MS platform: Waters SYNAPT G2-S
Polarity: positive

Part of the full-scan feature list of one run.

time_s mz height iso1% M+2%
210 375.8492 2.3e2 - -
210 110.9766 1.7e2 - -
210 260.8862 1.5e2 - -
213 459.5654 2.4e2 - -
213 772.2802 1.7e2 - -
213 182.9315 1.7e2 - -
218 273.8578 2.3e2 - -
218 328.8752 2.2e2 - -
218 168.9213 2.0e2 - -
218 172.8621 1.3e2 - -
221 381.0754 2.4e2 - -
221 271.9084 1.2e2 - -
226 140.9631 2.4e2 - -
226 211.9287 2.0e2 - -
226 783.2772 1.9e2 - -
226 244.8847 1.9e2 - -
226 157.8907 1.4e2 - -
230 402.8054 2.6e2 - -
230 234.9398 2.5e2 - -
230 104.0093 2.1e2 - -
230 149.0245 2.1e2 - -
233 212.8803 2.4e2 - -
233 318.8515 2.0e2 - -
233 183.9302 1.7e2 - -
238 178.1226 2.4e2 - -
241 648.0072 2.5e2 - -
241 261.1293 2.2e2 - -
241 317.8522 2.1e2 - -
241 101.9581 2.0e2 - -
241 115.9794 1.9e2 - -
241 207.9323 1.8e2 - -
246 119.9574 2.2e2 - -
246 182.9610 2.0e2 - -
246 213.1102 2.0e2 - -
246 429.7718 1.9e2 - -
246 221.1628 1.7e2 - -
246 407.8148 1.4e2 - -
249 216.9411 2.2e2 - -
249 238.9340 1.9e2 - -
254 140.9607 2.0e2 - -
254 199.9427 2.0e2 - -
254 339.8330 2.0e2 - -
254 239.9548 1.7e2 - -
258 207.9833 2.4e2 - -
258 402.8076 2.3e2 - -
258 158.0970 1.6e2 - -
261 822.2581 2.2e2 - -
261 149.9529 2.2e2 - -
261 153.9189 1.8e2 - -
261 243.8999 1.8e2 - -
261 219.9352 1.8e2 - -
261 379.7907 1.6e2 - -
261 135.0438 1.4e2 - -
266 194.9297 2.0e2 - -
266 116.9509 1.9e2 - -
266 142.9877 1.5e2 - -
269 365.1092 2.6e2 - -
269 139.9638 2.3e2 - -
269 110.0090 2.3e2 - -
269 133.9752 2.0e2 - -
274 192.9355 2.3e2 - -
274 156.9638 1.9e2 - -
274 833.7426 1.6e2 - -
277 193.1331 1.9e2 - -
277 411.7539 1.3e2 - -
282 375.8526 2.4e2 - -
282 339.8331 2.1e2 - -
282 115.9793 2.1e2 - -
282 399.7998 1.9e2 - -
282 195.1208 1.8e2 - -
285 174.9388 2.5e2 - -
285 317.8489 2.4e2 - -
289 158.1172 2.6e2 - -
289 165.9219 2.5e2 - -
289 181.9854 1.6e2 - -
294 385.8428 2.4e2 - -
294 318.8524 2.1e2 - -
294 100.5111 1.9e2 - -
294 348.8837 1.8e2 - -
294 112.9777 1.2e2 - -
297 131.9729 1.8e2 - -
297 245.8782 1.7e2 - -
297 231.9587 1.6e2 - -
297 166.9312 1.5e2 - -
302 216.9309 2.3e2 - -
302 169.9130 1.7e2 - -
302 238.9382 1.6e2 - -
302 211.9260 1.5e2 - -
305 105.9540 2.5e2 - -
305 239.9566 2.0e2 - -
305 402.8066 1.9e2 - -
305 178.1224 1.7e2 - -
310 308.8686 2.4e2 - -
310 193.9386 1.5e2 - -
310 367.8002 1.2e2 - -
313 145.9540 2.0e2 - -
313 363.8600 2.0e2 - -
313 182.9612 1.7e2 - -
313 235.1281 1.5e2 - -
317 130.0083 2.1e2 - -
322 212.8804 1.6e2 - -
322 267.1325 1.4e2 - -
325 441.2942 1.6e2 - -
330 144.9815 2.4e2 - -
330 135.0442 2.0e2 - -
333 156.9636 2.0e2 - -
333 152.9216 2.0e2 - -
338 822.2501 2.5e2 - -
838 260.8678 2.2e2 - -
838 144.9916 2.1e2 - -
842 293.8420 2.3e2 - -
842 322.8902 2.1e2 - -
842 190.8718 1.8e2 - -
847 324.8315 2.5e2 - -
847 116.9282 2.5e2 - -
847 122.9696 2.4e2 - -
847 333.8237 2.1e2 - -
847 268.8758 1.5e2 - -
850 301.8901 2.3e2 - -
855 289.9050 2.6e2 - -
855 329.8454 2.5e2 - -
855 298.8533 2.2e2 - -
855 140.9698 2.0e2 - -
855 235.8634 2.0e2 - -
858 177.9215 2.0e2 - -
862 180.9197 2.3e2 - -
866 130.0080 2.6e2 - -
866 446.8035 2.1e2 - -
870 179.9371 2.4e2 - -
870 157.8968 2.2e2 - -
870 197.9195 1.7e2 - -
875 297.8714 2.4e2 - -
875 334.8278 1.5e2 - -
878 382.8336 2.1e2 - -
